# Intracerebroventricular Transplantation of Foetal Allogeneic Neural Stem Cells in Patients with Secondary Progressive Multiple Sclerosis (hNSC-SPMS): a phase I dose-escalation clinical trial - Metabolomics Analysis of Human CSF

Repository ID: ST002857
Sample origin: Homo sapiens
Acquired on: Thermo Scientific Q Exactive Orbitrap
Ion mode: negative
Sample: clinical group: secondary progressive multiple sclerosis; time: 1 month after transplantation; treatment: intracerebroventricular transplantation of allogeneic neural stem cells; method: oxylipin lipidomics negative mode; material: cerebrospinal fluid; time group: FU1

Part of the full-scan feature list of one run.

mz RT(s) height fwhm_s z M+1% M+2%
390.0770 206 9.5e4 1 - - -
157.0859 206 8.6e4 35 - - -
433.9642 206 6.3e4 4 - - -
148.0505 206 4.7e4 5 - - -
153.1021 206 4.4e4 7 - - -
373.9529 206 1.4e5 8 - - -
146.9223 206 9.8e4 18 - - -
114.9327 206 7.1e4 24 - - -
159.1015 206 6.2e4 3 - - -
127.0864 206 6.2e4 3 - - -
141.0656 206 5.6e4 4 - - -
108.0441 206 4.7e4 12 - - -
123.9006 206 4.1e4 2 - - -
155.0815 207 5.5e4 26 - - -
169.0973 207 5.1e4 5 - - -
175.9586 207 4.4e4 2 - - -
581.1406 207 2.5e5 190 - - -
222.9368 207 1.1e5 3 - - -
375.9500 207 6.8e4 4 - - -
134.0348 207 5.9e4 14 - - -
132.8666 207 4.8e4 6 - - -
165.0184 207 4.0e4 22 - - -
302.9849 207 6.8e4 2 - - -
164.8944 207 6.1e4 23 - - -
133.0395 207 5.4e4 18 - - -
134.0460 207 3.4e4 7 - - -
148.9790 207 3.4e4 2 - - -
150.0549 207 2.8e4 2 - - -
102.9319 208 3.9e4 1 - - -
376.0239 208 3.8e4 3 - - -
179.0816 208 2.8e4 12 - - -
198.9407 208 2.7e4 2 - - -
243.1602 208 2.1e5 5 - - -
265.1425 208 5.9e4 1 - - -
130.9824 208 2.8e4 29 - - -
286.9695 208 2.5e4 10 - - -
494.1096 208 8.1e4 3 1 43 -
222.9325 208 4.9e4 6 - - -
171.0190 208 4.2e4 29 - - -
645.1306 208 4.1e4 20 - - -
398.0334 208 3.6e4 3 - - -
316.9479 208 3.2e4 7 - - -
147.0553 208 2.9e4 19 - - -
190.0977 208 2.4e4 24 - - -
128.0704 208 2.3e4 3 - - -
310.9308 208 2.2e4 9 - - -
655.1596 209 3.1e5 208 - - -
346.0539 209 7.9e4 3 - - -
199.0971 209 3.3e4 31 - - -
231.9315 209 2.9e4 16 - - -
179.0704 209 2.5e4 12 - - -
185.1175 209 8.8e4 40 - - -
159.8928 209 7.9e4 24 - - -
144.0443 209 3.0e4 8 - - -
238.9580 209 2.9e4 2 - - -
134.8639 209 2.9e4 10 - - -
245.9466 209 2.8e4 11 - - -
267.0723 209 2.7e4 19 - - -
732.1771 209 2.5e4 12 - - -
388.0979 209 2.0e4 3 - - -
187.0968 209 1.2e5 10 - - -
150.0662 209 8.4e4 37 - - -
239.1647 209 3.4e4 3 - - -
146.9375 209 3.3e4 16 - - -
671.0996 209 3.3e4 2 - - -
130.0497 209 2.5e4 22 - - -
145.0607 209 2.3e4 14 - - -
176.0821 209 2.3e4 33 - - -
493.0693 209 2.3e4 17 - - -
153.0910 209 2.0e4 23 - - -
595.1212 210 4.3e4 31 - - -
167.0816 210 3.9e4 37 - - -
216.8534 210 3.6e4 17 - - -
102.9314 210 2.9e4 3 - - -
194.9234 210 2.3e4 16 - - -
202.1077 210 2.3e4 16 - - -
142.0498 210 2.3e4 36 - - -
149.9358 210 7.6e4 20 - - -
147.9201 210 7.5e4 15 - - -
137.0708 210 7.5e4 16 - - -
121.0394 210 4.9e4 46 - - -
105.0444 210 3.5e4 25 - - -
207.1133 210 2.9e4 17 - - -
183.0766 210 2.8e4 15 - - -
154.0499 210 2.6e4 34 - - -
222.1241 210 2.2e4 7 - - -
152.0706 210 2.2e4 16 - - -
139.0864 210 2.2e4 14 - - -
236.1397 210 2.0e4 4 - - -
111.0550 210 2.0e4 19 - - -
125.0343 210 3.8e4 18 - - -
267.9288 210 2.1e4 9 - - -
209.1287 210 2.1e4 17 - - -
200.8579 210 2.0e4 14 - - -
285.9423 210 2.0e4 16 - - -
309.0317 210 2.0e4 4 - - -
373.0451 211 2.6e5 3 1 27 -
303.9886 211 9.1e4 21 - - -
178.9770 211 5.4e4 14 - - -
102.9319 211 2.6e4 4 - - -
659.1567 211 2.1e4 14 - - -
207.9309 211 2.0e4 10 - - -
397.8889 211 2.0e4 2 - - -
124.0503 211 3.6e4 17 - - -
191.9462 211 3.2e4 12 - - -
187.9409 211 3.1e4 14 - - -
127.0387 211 3.0e4 7 - - -
137.0233 211 2.7e4 24 - - -
327.1600 211 2.2e4 2 - - -
255.1218 211 2.1e4 4 - - -
238.9557 211 2.0e4 5 - - -
329.9010 211 2.0e4 4 - - -
223.3776 211 2.6e5 2 - - -
447.0822 211 3.2e4 4 - - -
136.8934 211 2.9e4 18 - - -
202.9387 211 2.3e4 5 - - -
109.0393 212 1.6e5 4 - - -
116.9196 212 5.3e4 35 - - -
445.2962 212 2.1e4 1 - - -
181.0975 212 3.9e4 29 - - -
235.9257 212 3.5e4 12 - - -
235.9437 212 3.1e4 11 - - -
156.9981 212 2.8e4 15 - - -
327.2174 212 2.5e4 6 - - -
128.0704 212 2.0e4 15 - - -
232.9877 212 2.0e4 9 - - -
571.1113 212 6.3e4 18 - - -
180.9227 212 2.3e4 12 - - -
184.0972 212 2.3e4 31 - - -
114.0740 212 2.2e4 17 - - -
152.9775 213 2.7e4 12 - - -
209.1176 213 2.4e4 4 - - -
212.1287 213 2.3e4 22 - - -
158.0812 213 2.0e4 19 - - -
193.9258 213 5.2e4 19 - - -
227.1282 213 4.1e4 8 - - -
255.1601 213 3.4e4 5 - - -
239.9030 213 2.0e4 11 - - -
289.9367 213 1.1e5 21 - - -
499.0898 213 1.0e5 26 1 37 -
358.0139 213 2.2e4 6 - - -
206.9721 213 2.0e4 10 - - -
180.9724 214 6.9e4 20 - - -
431.2648 214 4.1e4 2 - - -
199.9404 214 3.8e4 18 - - -
124.0391 214 2.2e4 34 - - -
201.9403 214 2.1e4 19 - - -
264.0297 214 2.1e4 5 - - -
639.1280 214 2.1e4 9 - - -
459.2026 214 2.0e5 2 1 28 -
249.9780 214 1.2e5 15 - - -
191.1071 214 4.8e4 4 - - -
102.9321 214 2.1e4 6 - - -
222.6823 214 1.5e5 2 - - -
158.8920 214 5.1e4 24 - - -
309.1706 214 2.9e4 3 - - -
157.0496 214 2.7e4 30 - - -
128.0340 215 4.8e4 50 - - -
208.9756 215 2.8e4 3 - - -
103.9188 215 2.2e4 16 - - -
211.1332 215 5.2e4 7 - - -
547.0598 215 2.7e4 2 - - -
583.1096 215 2.6e4 2 - - -
515.1214 215 1.7e5 2 1 24 -
351.0343 215 1.6e5 4 1 24 43
162.8925 215 1.1e5 176 - - -
292.9950 215 4.4e4 4 - - -
229.1800 215 3.5e4 5 - - -
505.0928 215 2.9e4 2 - - -
361.0634 216 4.6e4 3 - - -
572.1122 216 2.5e4 22 - - -
316.0573 216 2.3e4 3 - - -
146.0812 216 2.2e4 21 - - -
405.0893 216 2.2e4 4 - - -
315.0579 216 1.3e5 4 - - -
243.0177 216 2.8e4 3 - - -
221.0816 217 2.5e5 6 1 10 -
601.3228 217 8.2e4 3 - - -
134.8934 217 5.4e4 22 - - -
325.2495 217 5.4e4 4 - - -
165.0659 217 2.6e4 34 - - -
289.0691 217 3.7e4 5 - - -
447.0821 217 2.6e4 24 - - -
223.3792 218 4.7e4 4 - - -
445.2959 218 1.7e5 3 1 36 -
419.0509 218 5.2e4 3 - - -
427.0321 218 3.1e4 2 - - -
533.2387 218 2.5e4 3 - - -
429.0292 218 2.5e4 2 - - -
513.2832 218 2.3e4 2 - - -
573.1086 218 3.6e4 16 1 34 -
127.0387 218 3.1e4 12 - - -
211.0457 218 2.4e4 4 - - -
109.0394 219 1.3e5 29 - - -
297.9928 219 2.1e4 6 - - -
150.9876 219 5.5e4 3 - - -
286.0646 219 5.5e4 3 - - -
532.0375 219 5.3e4 3 - - -
287.0618 219 5.0e4 2 - - -
193.0862 219 2.8e4 3 - - -
